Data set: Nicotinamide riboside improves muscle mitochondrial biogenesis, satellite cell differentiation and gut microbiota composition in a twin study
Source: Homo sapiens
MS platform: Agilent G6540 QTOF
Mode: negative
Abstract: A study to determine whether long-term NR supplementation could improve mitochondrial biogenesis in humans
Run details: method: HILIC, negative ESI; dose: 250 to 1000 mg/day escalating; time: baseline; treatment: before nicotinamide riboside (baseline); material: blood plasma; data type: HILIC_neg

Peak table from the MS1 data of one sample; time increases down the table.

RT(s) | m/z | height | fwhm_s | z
173 | 534.997 | 8.5e2 | 26 | -
173 | 480.996 | 8.5e2 | 31 | -
173 | 506.997 | 1.2e3 | 11 | -
173 | 394.988 | 1.1e3 | 15 | -
173 | 180.990 | 9.9e2 | 9 | -
173 | 598.999 | 9.9e2 | 38 | -
173 | 340.996 | 9.7e2 | 22 | -
173 | 500.997 | 9.7e2 | 10 | -
173 | 760.999 | 8.4e2 | 21 | -
173 | 801.006 | 8.3e2 | 13 | -
173 | 727.008 | 8.1e2 | 17 | -
173 | 291.003 | 7.8e2 | 4 | -
174 | 391.001 | 1.0e3 | 5 | -
174 | 485.000 | 9.1e2 | 7 | -
174 | 350.993 | 8.9e2 | 5 | -
174 | 542.999 | 8.9e2 | 28 | -
174 | 685.000 | 8.9e2 | 19 | -
174 | 554.999 | 8.4e2 | 19 | -
175 | 604.998 | 9.8e2 | 21 | -
175 | 532.995 | 8.4e2 | 13 | -
175 | 524.998 | 9.1e2 | 15 | -
175 | 344.989 | 8.6e2 | 38 | -
175 | 1033.989 | 8.3e2 | 18 | -
176 | 324.992 | 1.1e3 | 28 | -
176 | 511.000 | 9.2e2 | 23 | -
176 | 705.002 | 9.2e2 | 15 | -
176 | 576.998 | 8.6e2 | 27 | -
176 | 728.999 | 8.4e2 | 28 | -
176 | 498.998 | 8.3e2 | 18 | -
176 | 682.997 | 8.2e2 | 12 | -
176 | 584.992 | 8.2e2 | 9 | -
177 | 490.998 | 1.1e3 | 9 | -
177 | 572.995 | 1.0e3 | 36 | -
177 | 619.001 | 9.9e2 | 13 | -
177 | 286.990 | 8.7e2 | 10 | -
177 | 444.997 | 8.7e2 | 4 | -
177 | 354.993 | 8.3e2 | 17 | -
177 | 625.002 | 8.0e2 | 18 | -
177 | 292.990 | 7.8e2 | 8 | -
177 | 360.992 | 7.7e2 | 9 | -
177 | 552.995 | 1.0e3 | 15 | -
177 | 456.993 | 9.3e2 | 5 | -
177 | 378.995 | 9.0e2 | 13 | -
177 | 558.998 | 8.8e2 | 12 | -
177 | 250.994 | 8.8e2 | 21 | -
177 | 316.988 | 8.5e2 | 21 | -
177 | 566.992 | 8.4e2 | 5 | -
177 | 460.998 | 7.8e2 | 19 | -
177 | 520.996 | 7.8e2 | 13 | -
178 | 594.998 | 9.0e2 | 7 | -
178 | 468.989 | 8.9e2 | 15 | -
178 | 660.998 | 8.8e2 | 18 | -
178 | 424.993 | 8.5e2 | 16 | -
178 | 518.992 | 1.1e3 | 9 | -
178 | 458.994 | 1.0e3 | 11 | -
178 | 421.000 | 1.0e3 | 9 | -
178 | 602.999 | 9.8e2 | 6 | -
178 | 470.994 | 9.6e2 | 16 | -
178 | 678.998 | 8.9e2 | 12 | -
178 | 655.001 | 7.7e2 | 14 | -
178 | 659.002 | 7.6e2 | 17 | -
179 | 423.002 | 1.1e3 | 21 | -
179 | 406.994 | 1.1e3 | 56 | -
179 | 450.993 | 9.7e2 | 6 | -
179 | 634.998 | 8.9e2 | 13 | -
179 | 650.997 | 8.5e2 | 7 | -
180 | 472.999 | 1.1e3 | 62 | -
180 | 484.992 | 1.1e3 | 12 | -
180 | 561.002 | 8.5e2 | 27 | -
180 | 386.992 | 8.0e2 | 7 | -
180 | 567.000 | 7.6e2 | 15 | -
180 | 581.001 | 7.6e2 | 11 | -
180 | 418.995 | 1.1e3 | 32 | -
180 | 388.994 | 9.9e2 | 20 | -
180 | 454.995 | 9.8e2 | 9 | -
180 | 118.993 | 8.5e2 | 46 | -
180 | 352.990 | 8.0e2 | 18 | -
180 | 590.996 | 7.9e2 | 12 | -
180 | 626.997 | 7.8e2 | 15 | -
181 | 548.995 | 1.1e3 | 10 | -
181 | 583.001 | 8.7e2 | 6 | -
181 | 374.991 | 1.1e3 | 25 | -
181 | 693.007 | 9.9e2 | 16 | -
181 | 467.014 | 9.1e2 | 5 | -
181 | 538.997 | 8.9e2 | 13 | -
181 | 494.994 | 8.8e2 | 10 | -
181 | 641.006 | 8.7e2 | 8 | -
181 | 617.007 | 8.4e2 | 10 | -
181 | 767.004 | 8.2e2 | 18 | -
181 | 602.995 | 8.0e2 | 20 | -
181 | 665.005 | 7.8e2 | 7 | -
182 | 386.987 | 1.1e3 | 7 | -
182 | 259.001 | 9.9e2 | 11 | -
182 | 438.995 | 9.8e2 | 28 | -
182 | 294.990 | 9.5e2 | 7 | -
182 | 428.991 | 9.3e2 | 11 | -
182 | 558.992 | 8.8e2 | 11 | -
182 | 464.990 | 8.4e2 | 4 | -
183 | 318.986 | 1.2e3 | 26 | -
183 | 436.990 | 9.2e2 | 5 | -
183 | 769.005 | 8.9e2 | 8 | -
183 | 482.992 | 8.9e2 | 12 | -
183 | 587.002 | 8.2e2 | 20 | -
183 | 392.994 | 7.9e2 | 11 | -
183 | 390.995 | 7.9e2 | 7 | -
183 | 276.995 | 1.0e3 | 7 | -
183 | 312.993 | 9.7e2 | 29 | -
183 | 508.995 | 9.1e2 | 30 | -
183 | 550.997 | 9.0e2 | 23 | -
183 | 648.999 | 8.5e2 | 9 | -
183 | 518.998 | 8.3e2 | 8 | -
183 | 711.004 | 8.2e2 | 23 | -
183 | 366.991 | 7.9e2 | 5 | -
183 | 379.000 | 7.8e2 | 15 | -
183 | 748.998 | 7.8e2 | 25 | -
183 | 647.005 | 7.8e2 | 14 | -
184 | 537.005 | 1.1e3 | 6 | -
184 | 322.992 | 1.0e3 | 22 | -
184 | 350.992 | 9.9e2 | 6 | -
184 | 598.995 | 9.9e2 | 6 | -
184 | 682.999 | 8.4e2 | 8 | -
184 | 466.991 | 8.4e2 | 7 | -
184 | 515.004 | 8.4e2 | 8 | -
184 | 416.999 | 8.0e2 | 9 | -
184 | 615.001 | 1.1e3 | 9 | -
184 | 248.961 | 9.8e2 | 16 | -
184 | 334.992 | 9.5e2 | 21 | -
184 | 444.990 | 9.5e2 | 5 | -
184 | 606.998 | 9.0e2 | 6 | -
184 | 759.008 | 8.9e2 | 7 | -
184 | 631.001 | 8.7e2 | 20 | -
184 | 506.995 | 8.3e2 | 11 | -
184 | 342.997 | 8.3e2 | 9 | -
184 | 372.992 | 8.1e2 | 9 | -
184 | 574.999 | 7.8e2 | 9 | -
185 | 452.998 | 9.6e2 | 24 | -
185 | 699.004 | 9.2e2 | 21 | -
185 | 490.994 | 9.2e2 | 9 | -
185 | 428.998 | 9.0e2 | 22 | -
185 | 456.995 | 9.0e2 | 6 | -
185 | 570.999 | 8.2e2 | 22 | -
185 | 703.003 | 7.6e2 | 30 | -
186 | 474.992 | 1.0e3 | 12 | -
186 | 499.001 | 9.9e2 | 4 | -
186 | 465.000 | 9.7e2 | 9 | -
186 | 512.997 | 8.9e2 | 9 | -
186 | 578.996 | 8.9e2 | 9 | -
186 | 628.996 | 8.7e2 | 8 | -
186 | 487.002 | 8.6e2 | 13 | -
186 | 346.995 | 8.1e2 | 12 | -
186 | 544.999 | 7.9e2 | 12 | -
186 | 476.996 | 1.0e3 | 6 | -
186 | 573.003 | 8.8e2 | 6 | -
186 | 679.009 | 7.6e2 | 6 | -
187 | 496.996 | 1.0e3 | 8 | -
187 | 430.994 | 8.9e2 | 11 | -
187 | 338.993 | 8.9e2 | 7 | -
187 | 540.997 | 8.8e2 | 18 | -
187 | 568.999 | 8.7e2 | 23 | -
187 | 843.004 | 8.5e2 | 5 | -
187 | 502.999 | 8.4e2 | 13 | -
187 | 256.984 | 8.0e2 | 6 | -
188 | 374.994 | 8.8e2 | 10 | -
188 | 595.003 | 8.4e2 | 10 | -
188 | 713.003 | 7.6e2 | 13 | -
188 | 458.989 | 9.2e2 | 7 | -
189 | 391.000 | 9.1e2 | 5 | -
189 | 549.000 | 8.1e2 | 3 | -
189 | 236.980 | 7.8e2 | 7 | -
191 | 1138.498 | 1.1e3 | 3 | -
191 | 634.725 | 1.0e3 | 6 | -
191 | 466.804 | 1.0e3 | 4 | -
191 | 1136.496 | 1.0e3 | 4 | 1
191 | 1474.341 | 8.4e2 | 4 | 1
192 | 382.842 | 9.1e2 | 6 | -
192 | 1220.454 | 7.8e2 | 4 | 1
193 | 550.764 | 1.2e3 | 6 | -
196 | 134.865 | 8.6e2 | 4 | -
196 | 322.994 | 8.0e2 | 10 | -
196 | 374.991 | 7.7e2 | 4 | -
197 | 518.993 | 7.8e2 | 4 | -
202 | 112.896 | 1.1e3 | 8 | -
202 | 464.994 | 9.2e2 | 5 | -
202 | 782.284 | 9.1e2 | 9 | -
202 | 556.996 | 7.7e2 | 10 | -
202 | 704.356 | 7.6e2 | 14 | -
203 | 1008.072 | 1.1e3 | 9 | -
203 | 558.490 | 1.0e3 | 10 | -
203 | 629.006 | 9.7e2 | 15 | -
203 | 260.761 | 9.7e2 | 12 | -
203 | 534.997 | 9.5e2 | 11 | -
203 | 426.996 | 9.3e2 | 9 | -
203 | 317.000 | 8.7e2 | 2 | -
203 | 388.992 | 8.3e2 | 10 | -
203 | 678.999 | 8.2e2 | 24 | -
203 | 332.999 | 8.0e2 | 4 | -
203 | 587.006 | 8.0e2 | 4 | -
203 | 655.009 | 7.8e2 | 9 | -
203 | 809.011 | 7.8e2 | 2 | -
203 | 706.353 | 7.8e2 | 12 | -
